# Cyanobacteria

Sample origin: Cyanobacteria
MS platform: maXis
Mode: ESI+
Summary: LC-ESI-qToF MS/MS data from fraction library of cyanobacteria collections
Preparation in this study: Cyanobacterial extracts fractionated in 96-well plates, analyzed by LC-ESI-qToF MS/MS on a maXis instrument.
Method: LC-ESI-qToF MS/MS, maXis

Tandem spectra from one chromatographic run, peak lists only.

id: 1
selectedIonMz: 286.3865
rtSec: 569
ms2:
  284.2933: 100
  243.2292: 38
  220.9333: 36
  268.2963: 17
  267.1977: 17
  117.0713: 16
  257.1624: 15
  241.0296: 14
  241.0790: 13
  237.1562: 13
  146.0499: 12
  165.1700: 12
  225.1446: 12
  203.1028: 11
  144.0943: 11
  121.0989: 11
  225.2282: 11
  269.0874: 11
  276.8950: 11
  131.0818: 11
  244.2329: 11
  175.1196: 10
  267.1457: 10
  207.1722: 10
  267.2660: 10
  283.8849: 10
  209.1099: 10
  228.1490: 10
  243.8865: 10
  220.1922: 9
  263.8711: 9

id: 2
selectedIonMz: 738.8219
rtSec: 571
ms2:
  500.3936: 100
  236.1464: 76
  474.3791: 50
  482.3871: 48
  501.4003: 26
  502.3943: 25
  736.6009: 24
  226.9480: 23
  310.2611: 21
  456.3676: 21
  534.8687: 17
  239.2290: 16
  113.1330: 16
  288.9156: 16
  301.2107: 16
  263.0864: 15
  649.5366: 15
  200.9619: 14
  333.2311: 14
  340.1385: 14
  370.1747: 14
  227.9538: 14
  648.5520: 14
  482.3361: 14
  237.1501: 13
  417.0017: 13
  736.4401: 13
  295.1789: 13
  362.9293: 13
  566.4849: 13
  599.1113: 13
  339.3008: 13
  457.3746: 13
  407.3434: 12
  513.2206: 12
  694.1111: 12

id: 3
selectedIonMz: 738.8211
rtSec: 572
ms2:
  500.3925: 100
  474.3798: 98
  226.9512: 71
  501.3979: 66
  236.1485: 55
  735.4840: 46
  475.3821: 43
  734.6021: 39
  430.9221: 33
  456.3724: 28
  502.3974: 27
  158.9649: 26
  302.3425: 26
  217.1266: 25
  301.0017: 23
  446.2185: 23
  736.4036: 22
  397.1794: 22
  736.4747: 22
  364.8841: 21
  457.3623: 21
  708.4624: 21
  428.3531: 21
  602.8624: 21
  291.2030: 20
  426.8349: 20
  729.9947: 20
  302.1800: 20
  301.1674: 19
  349.0026: 19
  481.5612: 19
  499.8225: 19
  647.5320: 19
  200.1307: 19
  484.4052: 19
  495.3531: 19

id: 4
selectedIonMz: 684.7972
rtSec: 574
ms2:
  474.4154: 100
  475.4162: 31
  226.9500: 20
  254.9592: 18
  446.3817: 17
  163.0798: 17
  206.1397: 16
  130.0905: 15
  361.3125: 14
  335.1225: 14
  344.0690: 14
  613.3624: 14
  162.1157: 14
  666.4672: 14
  200.9676: 14
  237.1470: 13
  395.3257: 13
  655.8004: 13
  198.0644: 13
  264.0975: 12
  274.1769: 12
  547.0022: 12
  325.1232: 12
  460.3972: 12
  497.8494: 12
  571.4160: 12
  682.3456: 12
  158.9634: 12
  229.2142: 12
  256.2571: 12
  415.8648: 12
  676.1695: 12
  279.9075: 11
  293.1927: 11
  476.4461: 11
  640.6285: 11

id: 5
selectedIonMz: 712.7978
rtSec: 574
ms2:
  236.1498: 100
  474.3794: 74
  710.6220: 74
  475.3795: 41
  226.9555: 30
  362.9214: 26
  446.3782: 26
  79.9549: 25
  369.3024: 25
  183.0648: 23
  256.2508: 22
  450.2667: 22
  502.4148: 22
  456.3695: 20
  476.3795: 20
  265.9633: 19
  259.1414: 19
  349.2852: 19
  382.2072: 19
  458.3670: 18
  460.4055: 18
  487.3437: 18
  488.4073: 18
  709.6314: 18
  537.7255: 17
  199.1158: 17
  457.3707: 17
  551.3246: 17
  200.0238: 16
  306.8882: 16
  348.2558: 16
  460.3756: 16
  462.4399: 16
  238.9091: 16
  144.1002: 16
  442.8582: 16

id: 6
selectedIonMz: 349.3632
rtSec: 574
ms2:
  306.2716: 100
  347.1678: 100
  275.1299: 85
  133.1011: 83
  347.0909: 83
  279.1917: 81
  185.1273: 79
  322.7239: 79
  347.2581: 75

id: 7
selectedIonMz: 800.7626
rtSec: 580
ms2:
  624.5220: 100
  361.2733: 95
  466.5302: 47
  363.2744: 37
  226.9524: 36
  158.9598: 32
  566.8994: 29
  625.5148: 28
  340.2942: 23
  797.5482: 22
  667.5208: 22
  639.3099: 20
  160.1482: 20
  468.5488: 19
  626.8094: 19
  241.1255: 19
  367.2863: 19
  549.2523: 19
  618.2260: 19
  141.0700: 18
  430.9131: 18
  782.5767: 18
  626.5103: 18
  301.1398: 17
  575.3087: 17
  650.2380: 17
  273.2158: 16
  541.4554: 16
  288.9258: 15
  546.3138: 15
  648.3823: 15
  571.4352: 15
  588.4884: 15
  685.8847: 15
  779.6128: 15
  798.4532: 15

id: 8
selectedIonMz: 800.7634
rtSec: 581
ms2:
  624.5170: 100
  625.5166: 52
  226.9493: 21
  625.5667: 15
  467.5305: 12
  458.2394: 11
  626.5212: 11
  775.7289: 9
  346.2020: 9
  556.4243: 9
  725.5344: 9
  305.1862: 9
  252.8763: 9
  728.4743: 9
  200.9902: 8
  690.0965: 8
  156.9814: 8
  383.2934: 8
  599.8764: 8
  361.2728: 8
  362.9308: 8
  380.2765: 8
  522.5847: 8
  325.2095: 8
  208.0583: 7
  283.9287: 7
  391.2813: 7
  473.1080: 7
  516.2995: 7
  444.8747: 7
  466.5397: 7
  574.3499: 7
  648.4382: 7
  701.6278: 7
  288.9225: 7
  528.3082: 7

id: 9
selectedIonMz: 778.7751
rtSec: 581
ms2:
  602.5312: 100
  603.5386: 77
  282.2776: 55
  584.5232: 44
  300.2882: 25
  361.2699: 21
  264.2697: 21
  252.2700: 20
  566.5095: 16
  760.5453: 16
  184.0785: 13
  586.5356: 13
  283.2832: 13
  518.4946: 12
  226.9473: 12
  266.2569: 12
  761.5588: 12
  265.2986: 11
  250.2318: 11
  516.3843: 11
  775.5183: 11
  247.2381: 9
  309.6937: 9
  317.0161: 9
  498.3825: 9
  204.2558: 9
  605.5380: 9
  168.1446: 9
  264.3078: 9
  185.0733: 8
  604.5409: 8
  625.3906: 8
  252.1367: 8
  320.8609: 8
  169.1601: 8
  221.2329: 8

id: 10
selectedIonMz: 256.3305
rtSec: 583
ms2:
  193.1948: 100
  229.2146: 88
  123.1155: 49
  137.1300: 28
  194.1976: 25
  95.0848: 24
  210.1932: 18
  103.0958: 18
  97.1021: 17
  241.0514: 17
  195.1685: 17
  241.1811: 17
  110.1039: 16
  109.1009: 16
  207.1724: 16
  230.2317: 16
  161.1318: 15
  247.2256: 15
  170.0073: 14
  223.1399: 13
  244.7820: 13
  99.0549: 13
  211.2037: 12

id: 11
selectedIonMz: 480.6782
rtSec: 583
ms2:
  464.5262: 100
  255.2835: 88
  447.0596: 88
  404.3173: 86
  462.2989: 84
  366.2537: 82
  444.2370: 80
  198.9728: 78
  462.7354: 78
  76.9520: 73
  270.3130: 71
  478.5353: 71
  422.0145: 69

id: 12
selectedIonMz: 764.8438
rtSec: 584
ms2:
  500.3925: 100
  501.3946: 33
  482.3815: 28
  236.1490: 25
  144.1220: 12
  502.3964: 12
  483.4000: 10
  490.8560: 8
  158.9722: 8
  257.2491: 8
  425.1642: 8
  601.3547: 8
  522.6218: 7
  226.9501: 7
  483.5087: 7
  560.8644: 7
  441.2274: 7
  763.0747: 7
  340.9984: 6
  491.4514: 6
  519.1434: 6
  484.4060: 6
  199.1078: 6
  495.3938: 6
  548.7590: 6
  135.1268: 6
  184.0775: 6
  200.1198: 6
  430.9220: 6
  446.0638: 6
  488.4169: 6
  161.1674: 6
  482.1315: 6
  541.2480: 6
  419.1546: 5
  551.3022: 5

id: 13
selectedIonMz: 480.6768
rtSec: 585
ms2:
  195.1409: 100
  441.3445: 90
  461.3441: 85
  478.3163: 83
  401.1633: 75
  228.2276: 73
  433.1027: 72
  451.9410: 70
  228.2787: 68
  230.2581: 65
  283.1752: 65
  445.1020: 65
  256.3054: 63
  232.2005: 62
  431.2909: 60
  433.3062: 60
  464.8014: 60
  478.5365: 52

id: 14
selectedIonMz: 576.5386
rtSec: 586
ms2:
  541.3681: 100
  467.3355: 87
  283.2487: 82
  560.4732: 76
  573.4084: 76
  200.9538: 73
  232.1277: 73
  357.0970: 71
  389.1867: 71
  574.0453: 71
  319.1989: 69
  369.4099: 69
  215.1786: 68
  308.7318: 66
  323.1463: 66
  401.7572: 66
  518.3818: 66
  289.2137: 63
  351.1698: 63
  332.1501: 61
  451.2728: 60
  371.1597: 58
  439.1567: 58
  319.2238: 56
  335.1411: 56
  377.2062: 56
  574.4070: 48

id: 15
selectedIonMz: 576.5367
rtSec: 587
ms2:
  574.4037: 100
  573.3990: 84
  440.3157: 50
  565.8974: 49
  574.9216: 47
  149.0540: 46
  255.1052: 44
  440.7542: 44
  158.9636: 41
  490.5374: 40
  111.0432: 38
  175.0695: 38
  427.2087: 38
  573.9011: 38
  263.1236: 37
  481.5713: 37
  308.8955: 36
  424.8185: 35
  528.3813: 35
  555.3774: 35
  232.1211: 34
  293.2163: 34
  536.3187: 34
  379.6633: 34
  442.8779: 34
  458.3666: 33
  238.9058: 32
  306.8880: 32
  539.2210: 32
  184.8863: 31
  447.3242: 31
  508.1347: 31
  509.2611: 31
  392.9514: 30
  465.1863: 30
  560.4531: 30

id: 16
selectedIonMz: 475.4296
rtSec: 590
ms2:
  473.3525: 100
  200.9502: 81
  219.0630: 56
  175.0760: 50
  226.9525: 45
  473.1938: 40
  135.1174: 39
  372.0186: 39
  332.3602: 38
  472.5370: 35
  323.2784: 35
  131.0820: 34
  335.9146: 33
  330.2343: 33
  348.1559: 33
  124.9678: 32
  264.9002: 32
  275.2654: 32
  215.1434: 31
  107.0830: 30
  379.3033: 30
  147.0617: 28
  191.0708: 28
  429.2928: 28
  270.9677: 28
  314.8412: 28
  377.3180: 28
  390.9824: 28
  432.1338: 28
  158.9696: 27
  457.3370: 27
  473.1067: 27
  391.3286: 26
  409.3339: 26
  411.1273: 26
  431.2916: 26

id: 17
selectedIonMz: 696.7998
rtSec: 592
ms2:
  460.3976: 100
  461.4017: 55
  693.3245: 22
  226.9529: 22
  311.2885: 20
  458.3837: 20
  389.1074: 19
  362.9201: 17
  123.0819: 15
  417.3062: 15
  694.6296: 15
  439.2433: 14
  206.2110: 14
  424.8937: 13
  295.1718: 12
  562.7259: 12
  255.1084: 12
  560.8696: 12
  693.4760: 12
  154.0730: 12
  692.5062: 12
  421.2827: 12
  490.8725: 12
  496.9349: 11
  158.0950: 11
  230.1730: 11
  694.3948: 11
  90.9729: 11
  160.9675: 11
  285.9267: 11
  356.9083: 11
  372.1562: 11
  237.2204: 11
  335.2133: 11
  462.3990: 11
  304.1128: 10

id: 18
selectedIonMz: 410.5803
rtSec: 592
ms2:
  379.2369: 100
  389.2840: 94
  378.8380: 79
  250.1717: 78
  254.8383: 76
  352.9199: 70
  330.1724: 63
  223.1605: 62
  292.2019: 60
  326.1930: 60
  338.2767: 60
  371.1551: 60
  310.3134: 57
  301.1430: 56

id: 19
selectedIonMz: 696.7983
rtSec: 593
ms2:
  460.3980: 100
  461.3974: 36
  226.9452: 20
  361.2617: 19
  462.4083: 17
  163.1154: 13
  162.0979: 13
  226.9784: 13
  424.8976: 12
  669.8102: 12
  694.2839: 12
  158.9588: 11
  135.0571: 11
  532.8549: 11
  238.8568: 10
  373.2627: 10
  408.8868: 10
  409.1484: 10
  458.3909: 10
  665.4608: 10
  331.8776: 10
  693.9117: 10
  694.4134: 10
  631.5005: 10
  189.0912: 10
  308.1862: 10
  309.2770: 10
  362.2700: 10
  367.2900: 10
  368.1523: 10
  427.0527: 10
  492.8876: 10
  516.1094: 10
  564.0108: 10
  693.5554: 10
  695.2910: 10

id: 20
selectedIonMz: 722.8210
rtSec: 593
ms2:
  460.4008: 100
  486.4109: 72
  462.4099: 40
  466.5437: 38
  685.4291: 35
  315.6570: 35
  719.5988: 35
  720.5980: 34
  200.0575: 29
  226.9582: 28
  448.9124: 28
  480.5368: 27
  686.4339: 26
  162.1131: 25
  332.2329: 25
  358.3459: 25
  440.2659: 25
  472.4120: 25
  677.4376: 25
  223.1309: 25
  353.8964: 25
  239.0290: 23
  319.2020: 23
  608.3610: 23
  719.4317: 23
  380.9168: 22
  442.3851: 22
  719.3570: 22
  720.4984: 22
  470.4153: 22
  628.2995: 22
  361.2595: 21
  395.2782: 21
  655.0209: 21
  719.4880: 21
  207.0978: 21

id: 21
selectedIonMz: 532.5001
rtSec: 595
ms2:
  226.9506: 100
  529.3801: 74
  261.1922: 50
  522.3618: 46
  392.3525: 44
  202.0494: 43
  271.3214: 43
  521.3528: 43
  529.8510: 41
  291.1657: 40
  330.2406: 40
  334.2890: 40
  243.1007: 38
  521.3821: 38
  128.9538: 37
  276.8257: 37
  288.9191: 37
  513.4146: 37
  517.4122: 37
  145.0658: 35
  151.0406: 35
  131.0318: 34
  264.9195: 34
  305.1584: 34
  433.2967: 34
  514.1813: 34
  521.8754: 34
  214.0183: 33
  270.2672: 33
  219.0601: 31
  530.5305: 30
  530.3864: 28

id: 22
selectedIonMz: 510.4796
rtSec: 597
ms2:
  508.5770: 100
  508.3753: 51
  507.3199: 33
  507.3533: 31
  469.0701: 28
  357.2855: 26
  175.0828: 25
  342.1799: 25
  359.1487: 25
  507.7983: 24
  488.0645: 24
  492.5451: 23
  165.0908: 23
  257.1594: 23
  287.9999: 23
  508.8083: 23
  481.2793: 23
  142.9408: 22
  171.1143: 21
  209.0726: 21
  254.1371: 21
  266.0705: 21
  291.2710: 21
  488.2843: 21
  173.1505: 20
  255.1309: 20
  378.8964: 20
  329.2462: 20
  306.8905: 19
  385.3920: 19
  481.7333: 19
  255.0578: 19
  415.7635: 19
  171.0024: 18
  397.2628: 18
  429.3297: 18

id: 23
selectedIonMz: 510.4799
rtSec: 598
ms2:
  508.5810: 100
  282.3120: 31
  493.5473: 27
  158.9697: 24
  366.1856: 23
  444.2459: 22
  153.1584: 22
  221.1651: 21
  508.5038: 21
  490.5694: 20
  229.2206: 19
  276.1511: 19
  426.7944: 19
  488.7950: 19
  306.8941: 19
  397.1800: 18
  428.9758: 18
  336.9211: 18
  375.1802: 17
  442.8589: 17
  494.2473: 17
  410.4944: 17
  464.5165: 17
  470.3298: 17
  485.3874: 17
  505.3723: 17
  329.2445: 16
  366.1285: 16
  257.2491: 15
  270.2871: 15
  278.7594: 15
  336.7970: 15
  373.9672: 15
  508.3504: 15

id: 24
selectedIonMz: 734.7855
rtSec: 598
ms2:
  500.3930: 100
  474.3809: 75
  236.1511: 57
  732.6152: 43
  501.3928: 37
  647.5302: 35
  465.2146: 34
  645.5543: 30
  475.3766: 24
  659.5774: 21
  200.1282: 19
  233.1413: 19
  237.1443: 19
  191.0709: 18
  374.0672: 18
  478.3597: 18
  731.5046: 18
  320.8185: 18
  515.3737: 18
  732.9824: 18
  226.9560: 17
  337.1805: 17
  732.4639: 17
  165.1239: 17
  394.2747: 17
  669.1815: 17
  184.0814: 17
  522.5928: 17
  147.9971: 16
  397.0412: 16
  614.4084: 16
  424.2538: 16
  294.9469: 15
  364.2008: 15
  392.8853: 15
  482.3758: 15

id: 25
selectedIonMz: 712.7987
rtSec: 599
ms2:
  710.6300: 100
  474.3795: 81
  474.4142: 36
  456.3685: 19
  709.5759: 18
  236.1494: 16
  475.3784: 16
  226.9487: 16
  710.5102: 14
  442.8673: 13
  475.3998: 13
  430.9113: 11
  502.4121: 11
  487.4121: 10
  454.2917: 10
  663.4156: 10
  261.1133: 9
  162.1135: 9
  313.1457: 9
  498.8897: 9
  486.4270: 9
  710.2405: 9
  575.1282: 8
  591.4272: 8
  633.5334: 8
  647.4059: 8
  443.2527: 8
  498.3165: 8
  566.8980: 8
  710.7938: 8
  237.1505: 8
  304.7558: 8
  626.2476: 8
  184.0679: 8
  329.1689: 8
  381.1234: 8

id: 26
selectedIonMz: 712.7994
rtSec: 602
ms2:
  474.3785: 100
  710.6283: 99
  474.4148: 50
  456.3676: 48
  475.3816: 46
  236.1499: 37
  457.3676: 29
  446.3773: 29
  476.4144: 25
  226.9464: 24
  413.2760: 24
  709.6152: 21
  349.2368: 19
  96.0150: 19
  498.6888: 19
  326.2507: 18
  345.8909: 18
  646.8226: 18
  708.6043: 18
  456.4095: 17
  259.1285: 17
  261.0989: 17
  472.3939: 17
  490.8683: 17
  502.4148: 16
  710.3983: 16
  710.4778: 16
  441.2308: 16
  644.4717: 16
  318.1755: 15
  418.9991: 15
  474.5414: 15
  549.3500: 15
  185.1354: 15
  193.1915: 15
  301.1635: 15

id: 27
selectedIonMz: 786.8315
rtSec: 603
ms2:
  699.5562: 100
  700.5555: 30
  226.9481: 30
  498.8960: 25
  718.6064: 25
  563.4621: 24
  713.5759: 23
  309.1720: 23
  783.5663: 23
  165.1649: 21
  200.9619: 21
  488.8822: 21
  515.8906: 20
  784.1581: 20
  744.4567: 19
  646.7669: 19
  261.1246: 18
  517.1360: 18
  765.6312: 18
  783.6734: 18
  295.7671: 18
  618.1219: 18
  784.4255: 18
  395.3106: 17
  456.8772: 17
  573.3719: 17
  683.6820: 17
  783.2056: 17
  158.9610: 17
  719.6239: 17
  631.5955: 16
  700.3052: 16
  712.5746: 16
  782.6482: 16
  173.1504: 16
  236.1492: 16

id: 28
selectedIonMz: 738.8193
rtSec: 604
ms2:
  474.3763: 100
  500.3962: 93
  236.1450: 73
  501.3943: 50
  475.3812: 30
  735.4792: 21
  158.9594: 21
  456.3658: 19
  430.9077: 16
  566.9006: 15
  735.5235: 15
  482.3848: 15
  735.5970: 14
  573.3345: 13
  540.8723: 13
  144.1067: 12
  250.1216: 12
  362.9256: 12
  200.1276: 12
  476.3826: 12
  641.4598: 12
  503.4065: 12
  185.1328: 11
  313.1734: 11
  132.9864: 11
  389.0646: 11
  502.4026: 11
  237.1573: 11
  674.1998: 11
  195.1156: 11
  333.8126: 11
  471.3524: 10
  477.3891: 10
  158.1052: 10
  734.6105: 10
  735.6450: 10

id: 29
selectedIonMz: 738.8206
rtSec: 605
ms2:
  500.3936: 100
  474.3805: 91
  236.1506: 66
  475.3817: 38
  482.3905: 35
  734.6139: 33
  735.4928: 32
  501.3981: 28
  456.3695: 28
  226.9525: 28
  736.4924: 23
  502.3980: 21
  484.3815: 19
  144.0980: 17
  735.5817: 16
  735.5364: 15
  361.2641: 14
  391.2544: 14
  624.7151: 13
  653.6024: 13
  213.1550: 12
  430.9073: 12
  674.4387: 12
  155.8817: 12
  162.1110: 12
  362.9717: 12
  736.9150: 11
  313.2761: 11
  362.9174: 11
  470.0583: 11
  503.9512: 11
  555.3321: 11
  363.1347: 11
  465.2185: 11
  548.8896: 11
  308.0961: 10

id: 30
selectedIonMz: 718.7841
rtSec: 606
ms2:
  460.3958: 100
  631.5241: 35
  226.9538: 29
  632.5245: 27
  447.9050: 25
  486.4178: 22
  516.9019: 22
  461.3967: 21
  313.2761: 17
  322.1922: 17
  436.2302: 17
  465.2177: 17
  242.9371: 16
  420.2064: 16
  644.5555: 16
  268.8955: 15
  422.2237: 15
  602.3751: 15
  642.5550: 15
  413.3781: 15
  449.1706: 15
  476.3863: 15
  466.5404: 14
  362.9215: 13
  651.8282: 13
  430.9142: 13
  553.8608: 13
  174.0264: 13
  472.3993: 13
  637.3957: 13
  669.4460: 13
  371.1484: 12
  413.2405: 12
  647.3858: 12
  229.0791: 12
  293.2171: 12

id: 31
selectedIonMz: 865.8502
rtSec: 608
ms2:
  228.1586: 100
  226.9547: 99
  146.0695: 85
  511.4292: 72
  566.8723: 68
  242.9213: 67
  270.9822: 67
  498.3128: 67
  271.0565: 62
  618.3261: 61
  812.2605: 61
  457.8314: 59
  482.7523: 59
  657.2701: 59
  455.7307: 58
  514.4395: 58
  732.6274: 58
  801.4036: 58
  805.0295: 58
  646.4598: 57
  862.6255: 57
  227.9512: 55
  362.9321: 55
  387.2856: 55
  517.4223: 55
  582.2842: 55
  157.0963: 54
  314.8452: 54
  482.3589: 54
  569.4594: 54
  734.5842: 54
  388.1397: 52
  423.3161: 52
  589.1414: 52
  220.9315: 51
  303.8986: 51

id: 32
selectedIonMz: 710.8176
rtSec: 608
ms2:
  474.4114: 100
  474.3857: 65
  236.1475: 53
  226.9490: 38
  708.5933: 27
  707.4635: 26
  446.3866: 25
  475.4186: 23
  475.3795: 23
  708.4858: 22
  237.1475: 21
  362.9262: 19
  456.3661: 19
  706.8669: 17
  200.1255: 17
  259.0939: 16
  460.3998: 14
  707.6058: 14
  377.2180: 14
  476.4203: 14
  353.3172: 13
  355.1972: 12
  470.3430: 12
  162.1186: 12
  375.2767: 12
  638.9387: 12
  127.0740: 11
  217.0889: 11
  491.8794: 11
  646.7430: 11
  379.1682: 10
  295.9833: 10
  113.0634: 10
  229.0701: 10
  413.3578: 10
  543.3656: 10

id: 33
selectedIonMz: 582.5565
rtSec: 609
ms2:
  174.1602: 100
  327.1505: 88
  516.3410: 86
  268.3085: 85
  580.6111: 85
  215.1262: 81
  457.2653: 75
  309.2042: 73
  537.3503: 73
  254.2898: 71
  502.3935: 71
  578.9807: 71
  215.1028: 69
  275.0909: 69
  553.4254: 68
  579.9195: 68
  301.7138: 66
  389.8585: 64
  253.1520: 63
  562.3688: 63
  579.6273: 63
  444.8798: 61
  484.2266: 59
  535.4036: 59
  580.3700: 59
  579.4256: 51

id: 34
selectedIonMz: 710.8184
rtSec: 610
ms2:
  474.3771: 100
  474.4138: 95
  236.1505: 54
  475.4173: 52
  460.3936: 40
  456.3641: 36
  708.5052: 34
  226.9527: 24
  447.3805: 20
  467.5363: 19
  220.9431: 17
  177.1108: 16
  624.4907: 15
  698.8746: 15
  270.9777: 15
  687.4860: 15
  329.2336: 14
  465.2344: 14
  424.8951: 13
  510.7809: 13
  578.8702: 13
  585.3027: 13
  643.4525: 13
  624.8587: 13
  698.8115: 13
  122.0271: 13
  261.1507: 13
  372.1685: 13
  446.4119: 13
  449.2841: 13
  695.6172: 13
  235.1304: 13
  246.1164: 13
  400.3784: 13
  706.4696: 13
  343.1805: 12

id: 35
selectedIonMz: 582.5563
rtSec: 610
ms2:
  119.0844: 100
  272.2007: 100
  431.9189: 95
  554.3742: 95
  244.0108: 91
  427.8061: 90
  199.1498: 86
  580.4330: 86
  309.0255: 85
  214.1582: 83
  285.1136: 81
  447.9001: 81
  571.3881: 79
  457.1968: 78
  430.9106: 76
  513.3925: 76
  580.3215: 74
  453.2953: 72
  185.0978: 71
  389.2376: 71
  443.8893: 71
  226.9451: 67
  380.9600: 67
  455.7387: 67
  447.2704: 66
  493.5573: 66
  233.1139: 64
  481.5148: 64
  500.3392: 62
  554.6894: 62
  355.1894: 60
  514.9174: 60
  553.3687: 60
  580.5893: 60
  480.5434: 47

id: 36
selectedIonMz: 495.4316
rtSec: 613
ms2:
  226.9502: 100
  362.9249: 36
  493.5512: 26
  492.5486: 24
  489.8068: 17
  288.9216: 16
  158.9619: 15
  493.2826: 15
  460.7812: 15
  405.8067: 12
  493.3613: 12
  492.9468: 12
  307.7078: 11
  484.6635: 11
  60.9929: 11
  471.7897: 11
  378.8110: 10
  422.3004: 10
  245.0870: 10
  294.9469: 10
  221.9296: 10
  362.1450: 10
  471.2961: 10
  349.6645: 10
  381.2974: 10
  475.3261: 10
  123.1151: 9
  137.0600: 9
  184.8891: 9
  282.3215: 9
  375.4339: 9
  463.2660: 9
  493.6892: 9
  362.2851: 9
  426.7896: 9
  460.4694: 9

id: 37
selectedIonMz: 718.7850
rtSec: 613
ms2:
  631.5272: 100
  460.3995: 84
  362.9292: 69
  430.9143: 55
  461.4092: 51
  644.5574: 49
  486.4231: 45
  232.2152: 40
  313.0923: 38
  516.8916: 38
  474.4139: 38
  379.2953: 36
  226.9525: 34
  133.0988: 33
  242.9250: 33
  264.1653: 33
  259.1253: 32
  341.2586: 32
  604.6858: 32
  463.1870: 31
  405.2498: 31
  442.8581: 31
  475.3882: 31
  716.6059: 31
  249.1124: 30
  425.2413: 30
  300.9118: 29
  250.1466: 29
  650.4102: 29
  458.3754: 28
  495.2910: 28
  651.4407: 28
  672.4957: 28
  238.1561: 27
  675.4711: 27
  645.5543: 27

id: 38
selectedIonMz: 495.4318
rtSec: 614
ms2:
  226.9500: 100
  492.5518: 33
  158.9637: 28
  131.0524: 25
  108.0790: 23
  363.0471: 23
  207.1725: 21
  242.2921: 21
  326.8731: 21
  311.7140: 20
  165.1293: 19
  484.4801: 19
  169.1239: 19
  289.1730: 19
  310.9732: 19
  419.2561: 19
  493.5566: 19
  202.8904: 18
  410.3370: 18
  414.2762: 18
  107.9351: 18
  413.2522: 18
  480.2892: 18
  491.3848: 18
  270.3131: 17
  335.7893: 17
  365.3748: 17
  424.2412: 17
  493.3716: 16
  355.1293: 16
  466.2526: 16
  477.5329: 16
  184.8948: 15
  213.8904: 15
  477.8721: 15
  242.2361: 15

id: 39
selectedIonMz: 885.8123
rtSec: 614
ms2:
  495.3011: 100
  496.3026: 52
  413.2665: 32
  414.2663: 13
  497.3057: 6
  495.5606: 6
  496.5455: 6
  226.9511: 4
  362.9362: 4
  498.3062: 4
  492.5489: 4
  881.5943: 4
  415.2706: 4
  494.5610: 4
  684.5101: 3
  302.1433: 3
  863.5071: 3
  411.4791: 3
  427.9171: 3
  244.9721: 3
  228.9585: 2
  430.9518: 2
  169.0903: 2
  232.9073: 2
  468.5276: 2
  204.0768: 2
  466.7247: 2
  495.4809: 2
  576.3785: 2
  815.6598: 2
  336.9209: 2
  439.9449: 2
  498.3516: 2
  198.8662: 2
  865.4611: 2
  189.0136: 2

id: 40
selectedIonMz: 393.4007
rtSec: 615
ms2:
  149.0230: 100
  167.0342: 20
  150.0277: 14
  279.1612: 6
  168.0374: 3
  115.1376: 3
  87.0833: 3
  121.0312: 3
  280.1697: 3
  326.1648: 3
  343.8368: 3
  151.0273: 3
  167.1399: 3
  350.3237: 3
  391.2422: 3
  122.0314: 3
  249.9050: 3
  53.0264: 3
  113.1289: 3
  175.9660: 3
  282.0845: 3
  329.2516: 3
  226.9517: 2
  148.1762: 2
  150.9722: 2
  293.2100: 2
  364.2917: 2
  391.1860: 2
